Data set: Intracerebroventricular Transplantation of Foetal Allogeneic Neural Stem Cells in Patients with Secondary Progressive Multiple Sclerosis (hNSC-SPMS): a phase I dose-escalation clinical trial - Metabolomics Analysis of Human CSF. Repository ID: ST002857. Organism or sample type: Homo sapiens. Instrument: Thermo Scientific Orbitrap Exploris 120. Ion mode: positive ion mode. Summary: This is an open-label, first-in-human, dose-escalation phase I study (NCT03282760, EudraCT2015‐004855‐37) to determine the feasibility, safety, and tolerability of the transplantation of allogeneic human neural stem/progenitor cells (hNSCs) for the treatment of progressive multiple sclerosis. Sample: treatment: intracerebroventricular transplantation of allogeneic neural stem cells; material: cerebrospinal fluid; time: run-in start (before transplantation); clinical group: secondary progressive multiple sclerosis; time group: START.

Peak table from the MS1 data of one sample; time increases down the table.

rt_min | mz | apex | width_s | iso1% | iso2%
0.69 | 310.113 | 3.7e5 | 2 | - | -
0.69 | 354.077 | 3.6e5 | 1 | - | -
0.69 | 249.156 | 3.5e5 | 1 | - | -
0.69 | 245.136 | 2.8e5 | 1 | - | -
0.69 | 233.063 | 2.6e5 | 1 | - | -
0.69 | 412.036 | 1.9e5 | 1 | - | -
0.69 | 335.095 | 1.7e5 | 1 | - | -
0.69 | 133.074 | 1.7e5 | 2 | - | -
0.69 | 170.096 | 1.4e5 | 68 | - | -
0.69 | 163.060 | 1.0e5 | 6 | - | -
0.70 | 116.071 | 4.1e5 | 2 | - | -
0.70 | 146.118 | 2.3e5 | 1 | - | -
0.70 | 129.055 | 2.3e5 | 1 | - | -
0.70 | 131.118 | 2.1e5 | 1 | - | -
0.70 | 235.079 | 1.6e5 | 2 | - | -
0.70 | 170.033 | 1.6e5 | 2 | - | -
0.70 | 266.075 | 1.5e5 | 1 | - | -
0.70 | 246.108 | 1.3e5 | 1 | - | -
0.70 | 165.076 | 8.5e4 | 2 | - | -
0.70 | 406.132 | 8.0e4 | 1 | - | -
0.70 | 111.044 | 4.7e4 | 2 | - | -
0.70 | 244.079 | 6.4e5 | 2 | - | -
0.70 | 141.018 | 6.1e5 | 1 | - | -
0.70 | 257.074 | 4.1e5 | 1 | - | -
0.70 | 336.920 | 3.9e5 | 1 | - | -
0.70 | 256.093 | 3.7e5 | 1 | - | -
0.70 | 459.025 | 3.7e5 | 1 | - | -
0.70 | 233.113 | 3.5e5 | 1 | - | -
0.70 | 176.128 | 3.3e5 | 1 | - | -
0.70 | 173.042 | 3.3e5 | 1 | - | -
0.70 | 417.061 | 3.2e5 | 1 | - | -
0.70 | 102.128 | 2.3e5 | 1 | - | -
0.70 | 212.103 | 2.1e5 | 1 | - | -
0.70 | 129.018 | 1.9e5 | 1 | - | -
0.70 | 220.069 | 1.3e5 | 1 | - | -
0.70 | 269.074 | 1.3e5 | 2 | - | -
0.70 | 394.879 | 1.2e5 | 2 | - | -
0.70 | 150.998 | 1.1e5 | 1 | - | -
0.70 | 396.876 | 9.9e4 | 1 | - | -
0.70 | 190.071 | 9.3e4 | 1 | - | -
0.70 | 454.835 | 8.1e4 | 1 | - | -
0.70 | 157.013 | 7.1e4 | 2 | - | -
0.70 | 452.838 | 6.1e4 | 1 | - | -
0.70 | 143.082 | 6.1e4 | 2 | - | -
0.71 | 86.097 | 7.2e5 | 1 | - | -
0.71 | 316.939 | 6.6e5 | 1 | - | -
0.71 | 267.059 | 6.6e5 | 1 | - | -
0.71 | 384.115 | 6.4e5 | 1 | - | -
0.71 | 96.045 | 6.3e5 | 1 | - | -
0.71 | 137.046 | 6.0e5 | 1 | - | -
0.71 | 242.985 | 5.9e5 | 1 | - | -
0.71 | 153.041 | 5.4e5 | 1 | 17 | -
0.71 | 274.092 | 4.9e5 | 1 | - | -
0.71 | 245.077 | 4.8e5 | 1 | - | -
0.71 | 148.060 | 4.5e5 | 1 | - | -
0.71 | 314.085 | 4.5e5 | 1 | - | -
0.71 | 278.962 | 4.5e5 | 1 | - | -
0.71 | 291.070 | 4.5e5 | 1 | - | -
0.71 | 232.154 | 4.3e5 | 1 | - | -
0.71 | 270.958 | 4.2e5 | 1 | - | -
0.71 | 228.087 | 4.2e5 | 1 | - | -
0.71 | 246.091 | 4.1e5 | 1 | - | -
0.71 | 224.128 | 3.8e5 | 1 | - | -
0.71 | 283.140 | 3.1e5 | 1 | - | -
0.71 | 166.072 | 3.0e5 | 1 | - | -
0.71 | 72.081 | 3.0e5 | 1 | - | -
0.71 | 152.047 | 2.8e5 | 1 | - | -
0.71 | 152.071 | 2.6e5 | 2 | - | -
0.71 | 163.123 | 2.5e5 | 1 | - | -
0.71 | 213.000 | 2.5e5 | 1 | - | -
0.71 | 189.073 | 2.5e5 | 1 | - | -
0.71 | 79.021 | 2.4e5 | 1 | - | -
0.71 | 186.112 | 2.1e5 | 1 | - | -
0.71 | 113.035 | 1.8e5 | 1 | - | -
0.71 | 144.982 | 1.7e5 | 1 | - | -
0.71 | 115.050 | 1.6e5 | 1 | - | -
0.71 | 280.959 | 1.6e5 | 1 | - | -
0.71 | 349.061 | 1.6e5 | 1 | - | -
0.71 | 327.155 | 1.5e5 | 1 | - | -
0.71 | 153.066 | 1.5e5 | 1 | - | -
0.71 | 273.048 | 1.2e5 | 1 | - | -
0.71 | 106.050 | 1.2e5 | 3 | - | -
0.71 | 224.063 | 1.1e5 | 68 | - | -
0.71 | 180.102 | 1.1e5 | 1 | - | -
0.71 | 108.081 | 1.1e5 | 1 | - | -
0.71 | 186.076 | 9.2e4 | 2 | - | -
0.71 | 174.112 | 7.9e4 | 1 | - | -
0.71 | 168.102 | 7.6e4 | 1 | - | -
0.71 | 110.060 | 6.8e4 | 2 | - | -
0.71 | 561.128 | 6.1e4 | 2 | - | -
0.71 | 181.053 | 3.5e5 | 1 | - | -
0.71 | 519.139 | 3.3e5 | 68 | 33 | -
0.71 | 217.105 | 3.1e5 | 2 | - | -
0.71 | 260.106 | 2.9e5 | 1 | - | -
0.71 | 114.055 | 2.8e5 | 2 | - | -
0.71 | 148.043 | 2.2e5 | 1 | - | -
0.71 | 94.065 | 2.2e5 | 1 | - | -
0.71 | 173.078 | 2.2e5 | 1 | - | -
0.71 | 171.149 | 1.9e5 | 68 | - | -
0.71 | 193.097 | 1.8e5 | 2 | - | -
